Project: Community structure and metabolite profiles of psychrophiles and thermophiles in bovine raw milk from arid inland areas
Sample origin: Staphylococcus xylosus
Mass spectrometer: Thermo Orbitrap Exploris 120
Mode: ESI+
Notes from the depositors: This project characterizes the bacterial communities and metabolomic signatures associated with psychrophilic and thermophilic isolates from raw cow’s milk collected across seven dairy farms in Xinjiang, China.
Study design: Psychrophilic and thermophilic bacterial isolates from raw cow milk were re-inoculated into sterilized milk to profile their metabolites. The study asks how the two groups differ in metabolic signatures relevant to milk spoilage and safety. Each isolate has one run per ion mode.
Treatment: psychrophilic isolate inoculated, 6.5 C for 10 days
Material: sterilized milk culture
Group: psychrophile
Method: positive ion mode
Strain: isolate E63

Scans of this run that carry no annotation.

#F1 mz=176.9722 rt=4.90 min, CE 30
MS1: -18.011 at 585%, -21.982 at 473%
{"peak_list": [[97.102, 97], [88.981, 100], [71.078, 77], [59.998, 78]]}

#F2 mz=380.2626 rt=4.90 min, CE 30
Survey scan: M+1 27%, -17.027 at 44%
{"peak_list": [[219.161, 30], [218.154, 100], [131.046, 9], [123.530, 9], [117.247, 8], [108.360, 10], [56.124, 9]]}

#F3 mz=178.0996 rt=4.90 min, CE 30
{"peak_list": [[178.100, 100], [155.975, 62], [127.981, 67], [97.102, 60], [88.022, 61], [83.086, 92]]}

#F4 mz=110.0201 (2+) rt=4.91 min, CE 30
{"peak_list": [[154.990, 9], [131.974, 16], [113.964, 29], [110.020, 49], [99.512, 9], [99.013, 5], [98.512, 62], [89.507, 55], [88.004, 8], [87.505, 5], [87.004, 100], [77.999, 45]]}

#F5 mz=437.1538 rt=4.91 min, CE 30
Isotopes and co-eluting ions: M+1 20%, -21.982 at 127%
{"peak_list": [[437.153, 100], [377.133, 45], [360.862, 21], [203.143, 19], [120.979, 21]]}

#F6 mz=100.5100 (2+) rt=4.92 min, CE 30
{"peak_list": [[148.225, 6], [121.839, 5], [90.526, 10], [88.024, 8], [80.203, 5], [79.018, 19], [70.013, 9], [67.931, 5], [60.045, 10], [59.061, 100], [56.965, 6], [54.416, 5], [47.355, 5]]}

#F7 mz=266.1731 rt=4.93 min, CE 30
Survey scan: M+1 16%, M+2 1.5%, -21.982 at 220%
{"peak_list": [[266.172, 100], [152.812, 7]]}

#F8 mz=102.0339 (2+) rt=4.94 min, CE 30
{"peak_list": [[102.034, 9], [99.531, 6], [90.526, 35], [88.023, 23], [81.521, 18], [79.018, 100], [70.013, 39], [67.510, 13], [60.045, 4], [59.060, 15], [58.505, 9], [56.965, 24]]}

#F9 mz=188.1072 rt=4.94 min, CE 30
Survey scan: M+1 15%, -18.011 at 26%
{"peak_list": [[188.108, 100], [131.197, 4], [108.525, 4], [79.725, 4], [44.199, 4], [43.011, 4]]}

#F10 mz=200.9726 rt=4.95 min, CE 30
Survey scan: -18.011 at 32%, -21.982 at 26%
{"peak_list": [[114.972, 100], [112.931, 65], [46.046, 73]]}

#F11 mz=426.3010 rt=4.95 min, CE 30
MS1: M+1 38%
{"peak_list": [[426.301, 100], [384.254, 11], [277.274, 2]]}

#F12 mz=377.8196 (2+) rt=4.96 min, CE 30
{"peak_list": [[424.308, 11], [406.295, 5], [303.200, 6], [302.197, 49], [288.290, 9], [284.186, 27], [234.679, 29], [234.178, 100], [166.159, 8], [123.117, 27], [102.092, 30], [84.081, 26]]}

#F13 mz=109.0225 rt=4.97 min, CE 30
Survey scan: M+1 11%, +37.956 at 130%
{"peak_list": [[87.004, 100], [86.006, 11], [77.999, 41], [77.001, 4], [42.034, 21]]}

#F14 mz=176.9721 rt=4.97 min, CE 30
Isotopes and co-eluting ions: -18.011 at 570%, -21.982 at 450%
{"peak_list": [[140.088, 93], [136.857, 98], [81.053, 100]]}

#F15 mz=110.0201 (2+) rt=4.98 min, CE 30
{"peak_list": [[154.991, 9], [131.974, 14], [113.964, 28], [110.020, 49], [99.512, 10], [99.014, 4], [98.512, 61], [90.008, 4], [89.507, 56], [88.004, 9], [87.505, 4], [87.004, 100], [77.999, 44]]}

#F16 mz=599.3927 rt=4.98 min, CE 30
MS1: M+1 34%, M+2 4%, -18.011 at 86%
{"peak_list": [[185.071, 59], [109.101, 35], [95.086, 69], [81.070, 100], [76.916, 33]]}

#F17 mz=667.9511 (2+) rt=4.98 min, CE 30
{"peak_list": [[1151.777, 96], [604.096, 94], [571.580, 100], [368.821, 84]]}

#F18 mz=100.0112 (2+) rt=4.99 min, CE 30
{"peak_list": [[83.086, 6], [72.045, 4], [60.045, 12], [59.060, 100], [55.054, 6], [55.018, 4]]}

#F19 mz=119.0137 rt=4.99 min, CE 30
{"peak_list": [[91.054, 5], [73.084, 6], [72.081, 100], [59.073, 10]]}

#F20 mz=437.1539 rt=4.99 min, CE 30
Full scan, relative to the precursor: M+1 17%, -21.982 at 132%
{"peak_list": [[437.152, 100], [239.230, 85], [161.453, 89], [134.136, 86], [103.241, 89], [97.815, 79], [90.304, 78], [88.708, 85], [61.777, 88], [58.798, 91]]}

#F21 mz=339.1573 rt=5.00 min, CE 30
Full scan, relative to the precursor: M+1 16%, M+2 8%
{"peak_list": [[339.155, 100], [229.016, 21], [123.115, 19], [121.102, 20], [97.101, 36], [92.060, 21], [83.086, 21], [81.071, 24], [71.086, 22], [69.070, 53], [60.045, 19], [57.070, 20]]}

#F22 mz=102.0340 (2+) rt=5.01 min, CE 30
{"peak_list": [[102.034, 9], [99.531, 7], [90.526, 34], [88.023, 17], [81.521, 14], [79.520, 4], [79.018, 100], [70.013, 39], [67.510, 15], [59.060, 17], [58.505, 8], [56.965, 20]]}

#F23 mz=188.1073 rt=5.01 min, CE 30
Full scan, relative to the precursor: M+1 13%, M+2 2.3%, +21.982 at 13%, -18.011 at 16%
{"peak_list": [[188.107, 100], [170.619, 2], [161.062, 2], [58.100, 2], [52.353, 2], [46.154, 2]]}

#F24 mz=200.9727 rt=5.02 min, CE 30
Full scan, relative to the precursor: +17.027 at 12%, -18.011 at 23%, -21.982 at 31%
{"peak_list": [[94.625, 99], [93.009, 100]]}

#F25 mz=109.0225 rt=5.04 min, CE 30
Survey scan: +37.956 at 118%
{"peak_list": [[96.010, 4], [87.004, 100], [86.006, 10], [77.999, 39], [77.001, 4], [42.034, 20]]}

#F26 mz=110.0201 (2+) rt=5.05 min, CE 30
{"peak_list": [[154.990, 10], [131.974, 14], [113.964, 29], [110.020, 58], [99.512, 13], [99.013, 5], [98.512, 65], [90.008, 5], [89.507, 59], [88.004, 11], [87.505, 5], [87.004, 100], [77.999, 45]]}

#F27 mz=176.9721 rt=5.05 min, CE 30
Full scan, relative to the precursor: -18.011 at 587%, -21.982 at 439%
{"peak_list": [[153.198, 99], [100.131, 97], [73.840, 86], [63.171, 91], [55.621, 95], [45.155, 100]]}

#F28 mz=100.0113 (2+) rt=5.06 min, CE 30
{"peak_list": [[83.086, 4], [83.013, 4], [72.045, 4], [60.045, 12], [59.060, 100], [55.054, 5]]}

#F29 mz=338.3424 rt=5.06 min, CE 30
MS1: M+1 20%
{"peak_list": [[338.346, 55], [121.101, 57], [109.102, 47], [102.113, 42], [97.101, 100], [83.085, 60], [81.070, 80], [71.086, 56], [69.070, 70], [55.999, 44]]}

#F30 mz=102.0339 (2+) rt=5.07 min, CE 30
{"peak_list": [[122.547, 18], [111.039, 14], [110.542, 9], [102.034, 92], [99.531, 17], [99.034, 4], [91.028, 7], [90.526, 94], [88.023, 23], [85.028, 6], [81.521, 34], [79.520, 4], [79.018, 100], [70.013, 29], [67.510, 12], [60.045, 9], [59.060, 37], [58.505, 5], [56.965, 33]]}

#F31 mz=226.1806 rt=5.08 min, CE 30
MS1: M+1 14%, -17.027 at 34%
{"peak_list": [[226.184, 52], [195.008, 43], [180.175, 100], [163.148, 60], [136.945, 30], [107.086, 37]]}

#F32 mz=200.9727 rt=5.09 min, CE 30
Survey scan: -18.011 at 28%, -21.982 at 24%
{"peak_list": [[104.425, 81], [89.812, 76], [80.381, 78], [79.516, 85], [79.010, 80], [55.842, 100], [48.388, 83]]}

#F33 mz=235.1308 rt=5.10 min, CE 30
{"peak_list": [[235.132, 25], [86.096, 100]]}

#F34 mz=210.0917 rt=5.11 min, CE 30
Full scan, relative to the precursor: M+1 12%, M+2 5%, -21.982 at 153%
{"peak_list": [[210.092, 100], [192.104, 4], [93.069, 4]]}

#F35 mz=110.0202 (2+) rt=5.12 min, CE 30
{"peak_list": [[154.990, 10], [131.974, 15], [113.964, 28], [110.020, 58], [99.512, 13], [99.014, 5], [98.512, 66], [90.008, 4], [89.507, 63], [88.004, 12], [87.505, 5], [87.004, 100], [77.999, 46]]}

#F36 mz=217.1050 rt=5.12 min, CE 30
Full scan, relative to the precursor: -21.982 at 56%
{"peak_list": [[217.105, 100], [128.108, 12], [96.984, 12], [86.096, 16]]}

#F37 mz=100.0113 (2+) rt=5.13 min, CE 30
{"peak_list": [[147.017, 6], [60.044, 13], [59.060, 100], [49.394, 6]]}

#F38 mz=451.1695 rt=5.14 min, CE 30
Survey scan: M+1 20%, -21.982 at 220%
{"peak_list": [[451.168, 100], [419.147, 26], [377.133, 72], [351.791, 24], [240.233, 37], [155.038, 22], [78.987, 24]]}

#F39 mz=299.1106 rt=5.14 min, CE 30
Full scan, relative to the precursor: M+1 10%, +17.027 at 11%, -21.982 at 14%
{"peak_list": [[299.111, 100], [260.570, 28], [57.114, 32], [50.838, 27]]}

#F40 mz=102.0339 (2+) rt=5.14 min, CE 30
{"peak_list": [[122.547, 22], [111.039, 14], [110.542, 11], [102.034, 100], [99.531, 16], [91.028, 6], [90.526, 90], [88.023, 23], [85.028, 7], [81.521, 35], [79.520, 4], [79.018, 98], [70.013, 32], [67.510, 11], [61.007, 5], [60.044, 10], [59.060, 44], [58.505, 7], [56.965, 33]]}

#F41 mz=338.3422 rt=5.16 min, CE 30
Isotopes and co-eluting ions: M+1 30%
{"peak_list": [[338.339, 69], [313.198, 38], [303.306, 39], [189.208, 34], [111.080, 45], [97.101, 71], [83.086, 100], [71.086, 42], [69.070, 78], [57.070, 43]]}

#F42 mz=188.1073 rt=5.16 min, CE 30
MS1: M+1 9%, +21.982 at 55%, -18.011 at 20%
{"peak_list": [[188.107, 100], [174.032, 7], [161.060, 6], [75.890, 4], [46.065, 4]]}

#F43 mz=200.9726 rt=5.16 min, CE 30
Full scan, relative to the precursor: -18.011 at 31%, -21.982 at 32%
{"peak_list": [[114.971, 100], [65.030, 72]]}

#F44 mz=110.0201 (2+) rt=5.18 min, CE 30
{"peak_list": [[154.990, 8], [131.974, 14], [113.964, 27], [110.020, 47], [99.512, 15], [99.013, 5], [98.512, 63], [89.507, 49], [88.004, 13], [87.505, 5], [87.004, 100], [77.999, 43]]}

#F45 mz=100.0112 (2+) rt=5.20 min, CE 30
{"peak_list": [[177.113, 6], [145.675, 6], [139.467, 6], [113.157, 6], [60.506, 6], [60.044, 12], [59.807, 6], [59.060, 100], [55.018, 7], [48.345, 6]]}

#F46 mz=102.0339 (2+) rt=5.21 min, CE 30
{"peak_list": [[102.034, 12], [99.531, 10], [90.526, 39], [88.023, 20], [85.028, 4], [81.521, 14], [79.018, 100], [76.515, 4], [70.013, 37], [67.510, 12], [61.008, 4], [60.045, 7], [59.060, 26], [58.505, 6], [56.965, 19]]}

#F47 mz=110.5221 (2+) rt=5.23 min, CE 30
{"peak_list": [[154.990, 5], [131.974, 12], [113.964, 27], [100.011, 13], [99.512, 20], [99.013, 5], [98.512, 47], [97.010, 5], [91.006, 7], [90.507, 5], [89.507, 40], [88.503, 26], [88.004, 23], [87.505, 6], [87.004, 100], [79.498, 8], [77.999, 46]]}

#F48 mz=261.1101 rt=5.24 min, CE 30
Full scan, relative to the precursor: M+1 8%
{"peak_list": [[200.136, 97], [188.371, 80], [174.386, 83], [148.388, 94], [55.839, 100], [53.262, 91], [51.838, 84]]}

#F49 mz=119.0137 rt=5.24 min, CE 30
{"peak_list": [[73.084, 7], [72.081, 100], [59.073, 15], [58.065, 5], [54.054, 4]]}

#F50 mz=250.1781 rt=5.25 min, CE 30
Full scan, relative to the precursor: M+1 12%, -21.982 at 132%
{"peak_list": [[250.182, 100], [66.907, 62]]}

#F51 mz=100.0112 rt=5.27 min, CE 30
{"peak_list": [[68.094, 6], [60.045, 8], [59.060, 100], [40.919, 5]]}
